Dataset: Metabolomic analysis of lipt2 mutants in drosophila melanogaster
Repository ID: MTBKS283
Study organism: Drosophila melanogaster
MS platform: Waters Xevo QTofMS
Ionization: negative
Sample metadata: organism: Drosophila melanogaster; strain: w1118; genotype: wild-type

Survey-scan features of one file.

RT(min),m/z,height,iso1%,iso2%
15.36,505.343,1.7e1,-,-
15.37,736.496,9.5e1,-,-
15.37,748.517,7.1e1,60,-
15.37,491.359,2.5e1,-,-
15.39,543.429,4.9e1,-,-
15.40,788.556,1.3e2,58,-
15.41,774.534,1.8e2,55,-
15.41,687.480,1.2e2,-,-
15.41,842.515,3.1e1,-,-
15.41,754.458,2.0e1,42,-
15.47,712.499,4.2e2,47,-
15.47,814.570,2.0e2,-,-
15.47,800.551,1.5e2,52,15
15.47,780.486,2.3e1,-,-
15.50,283.267,1.0e2,-,-
15.54,738.514,5.8e2,54,17
15.54,840.585,2.3e2,47,12
15.54,826.570,1.7e2,-,-
15.55,806.502,2.6e1,-,-
15.55,828.566,2.3e1,-,-
15.56,807.492,1.7e1,-,-
15.57,101.933,4.1e1,-,-
15.58,100.933,2.8e2,-,-
15.58,130.944,2.3e2,12,-
15.58,523.441,1.9e2,41,-
15.58,509.424,1.3e2,32,-
15.58,98.939,1.9e1,-,-
15.60,459.324,3.3e1,-,-
15.60,505.334,1.7e1,-,-
15.61,119.038,2.6e1,-,-
15.61,756.481,2.4e1,-,-
15.62,688.498,2.2e2,48,-
15.62,790.568,1.2e2,-,-
15.62,776.551,1.0e2,55,-
15.62,792.586,1.9e1,-,-
15.63,281.246,1.8e1,-,-
15.65,571.454,2.3e1,-,-
15.67,279.234,3.6e1,-,-
15.67,284.272,3.4e1,-,-
15.67,782.498,2.3e1,60,-
15.68,714.515,2.9e2,45,14
15.68,816.586,1.4e2,51,-
15.69,802.565,1.8e2,46,12
15.70,870.552,2.8e1,-,-
15.74,740.530,4.1e2,45,16
15.74,828.589,9.8e1,40,14
15.74,842.595,8.7e1,-,-
15.74,829.578,5.4e1,25,-
15.75,119.037,2.6e1,-,-
15.79,91.003,1.9e1,-,-
15.81,697.530,4.6e1,63,-
15.82,199.170,5.1e1,-,-
15.82,142.021,3.2e1,-,-
15.82,669.532,2.8e1,-,-
15.84,119.034,3.2e1,-,-
15.85,284.267,3.6e1,-,-
15.85,131.946,3.6e1,-,-
15.85,256.237,2.5e1,-,-
15.86,248.965,2.7e1,-,-
15.89,128.945,2.0e1,-,-
15.90,279.233,5.2e1,-,-
15.90,180.977,2.2e1,-,-
15.92,716.536,1.2e2,34,-
15.92,818.603,2.6e1,-,-
15.92,805.572,2.2e1,-,-
15.92,784.531,1.8e1,-,-
15.92,197.007,1.7e1,-,-
15.96,262.974,1.6e1,-,-
15.98,742.540,1.1e2,56,-
15.99,831.588,1.8e1,-,-
16.00,684.554,2.8e1,-,-
16.02,91.005,2.0e1,-,-
16.03,131.946,2.1e1,-,-
16.04,711.550,5.0e1,37,-
16.04,611.496,4.2e1,-,-
16.04,844.611,1.7e1,-,-
16.05,194.991,2.2e1,-,-
16.06,459.331,3.4e1,-,-
16.07,256.236,3.8e1,-,-
16.09,142.019,3.5e1,-,-
16.09,101.934,3.2e1,-,-
16.12,119.036,4.0e1,-,-
16.12,131.945,2.9e1,-,-
16.12,223.023,1.9e1,16,-
16.14,651.520,2.0e1,-,-
16.17,180.973,2.2e1,-,-
16.19,130.944,2.2e2,-,-
16.21,128.950,2.1e1,-,-
16.21,209.006,1.8e1,-,-
16.23,197.003,1.7e1,-,-
16.24,284.270,4.6e1,-,-
16.25,223.016,1.8e1,-,-
16.27,262.979,1.7e1,-,-
16.28,199.170,5.1e1,-,-
16.28,316.955,1.9e1,-,-
16.31,101.934,3.6e1,-,-
16.32,728.553,2.9e1,-,-
16.32,262.983,2.2e1,-,-
16.34,113.989,2.1e1,-,-
16.34,280.238,2.0e1,-,-
16.40,256.240,3.5e1,-,-
16.40,119.035,3.2e1,-,-
16.47,279.235,6.9e1,-,-
16.49,281.250,4.5e1,-,-
16.54,99.007,2.9e1,-,-
16.58,283.265,2.2e2,-,-
16.58,256.237,3.6e1,-,-
16.58,234.985,1.9e1,-,-
16.59,248.961,4.0e1,-,-
16.59,180.972,2.1e1,-,-
16.60,113.989,2.0e1,-,-
16.61,284.269,5.0e1,-,-
16.61,591.268,1.6e1,-,-
16.62,99.005,3.0e1,-,-
16.63,281.246,3.2e1,-,-
16.65,280.243,1.6e1,-,-
16.66,119.037,3.5e1,-,-
16.66,102.956,2.3e1,-,-
16.67,112.985,3.7e2,-,-
16.67,89.025,3.3e1,-,-
16.68,128.003,4.9e1,-,-
16.68,276.992,4.3e1,-,-
16.69,127.001,1.5e3,3,-
16.69,100.934,3.0e2,-,-
16.69,455.012,8.5e1,-,-
16.69,143.023,7.5e1,-,-
16.69,276.996,7.1e1,-,-
16.69,358.991,7.0e1,-,-
16.69,125.043,5.1e1,-,-
16.69,127.204,2.7e1,-,-
16.69,672.994,2.2e1,-,-
16.69,116.974,1.7e1,-,-
16.70,141.016,4.6e3,-,-
16.70,59.015,4.3e2,4,2
16.70,223.020,4.1e2,-,-
16.70,141.226,3.8e2,-,-
16.70,305.024,3.7e2,-,-
16.70,142.023,2.4e2,-,-
16.70,291.009,2.2e2,-,-
16.70,387.027,1.9e2,-,-
16.70,209.007,1.5e2,-,-
16.70,469.035,1.1e2,-,-
16.72,358.999,3.8e1,-,-
16.73,156.991,3.0e2,-,-
16.73,128.958,2.8e1,-,-
16.75,299.007,1.0e2,-,-
16.75,187.008,4.2e1,-,-
16.76,201.026,1.1e2,-,-
16.76,314.981,2.3e1,-,-
16.77,217.004,1.6e3,6,4
16.77,202.988,7.0e2,-,-
16.77,532.982,7.9e1,-,-
16.77,203.988,6.1e1,-,-
16.77,456.997,4.3e1,-,-
16.77,220.997,4.3e1,-,-
16.77,504.954,3.0e1,-,-
16.77,442.986,2.9e1,-,-
16.79,374.993,2.9e2,-,-
16.79,360.979,2.0e2,-,-
16.79,188.973,2.0e2,-,-
16.79,389.970,7.6e1,-,-
16.79,547.956,1.9e1,-,-
16.80,174.963,4.2e1,-,-
16.82,231.980,3.1e2,-,-
16.83,173.974,6.9e1,-,-
16.83,159.958,4.2e1,-,-
16.85,398.965,1.8e1,-,-
16.88,128.957,1.6e1,-,-
16.89,156.930,2.0e1,-,-
16.90,242.969,2.1e2,24,64
16.90,182.966,1.5e2,3,59
16.90,226.954,9.4e1,-,-
16.90,212.940,4.2e1,-,-
16.90,154.935,2.9e1,-,-
16.90,110.946,2.6e1,-,-
16.90,214.939,2.4e1,-,-
16.92,240.972,3.2e2,-,-
16.92,186.962,5.0e1,-,-
16.92,243.967,5.0e1,-,-
16.92,230.950,4.9e1,-,-
16.92,228.952,4.5e1,-,-
16.92,170.948,3.5e1,-,-
16.92,154.931,3.3e1,-,-
16.92,172.946,2.3e1,-,-
16.92,110.943,2.0e1,-,-
16.92,126.957,1.9e1,-,-
16.92,368.893,1.8e1,-,-
16.93,168.949,5.7e1,-,-
16.94,241.978,2.2e1,-,-
16.98,142.975,1.9e1,-,-
17.03,188.973,2.3e1,-,-
17.10,202.989,4.4e1,-,-
17.26,240.971,1.8e1,-,-
17.37,217.005,6.8e1,-,-
17.39,240.975,1.9e1,-,-
17.44,188.971,2.1e1,-,-
17.50,127.002,6.0e1,-,-
17.54,188.975,1.8e1,-,-
17.58,217.003,5.3e1,-,-
17.63,156.991,3.3e1,-,-
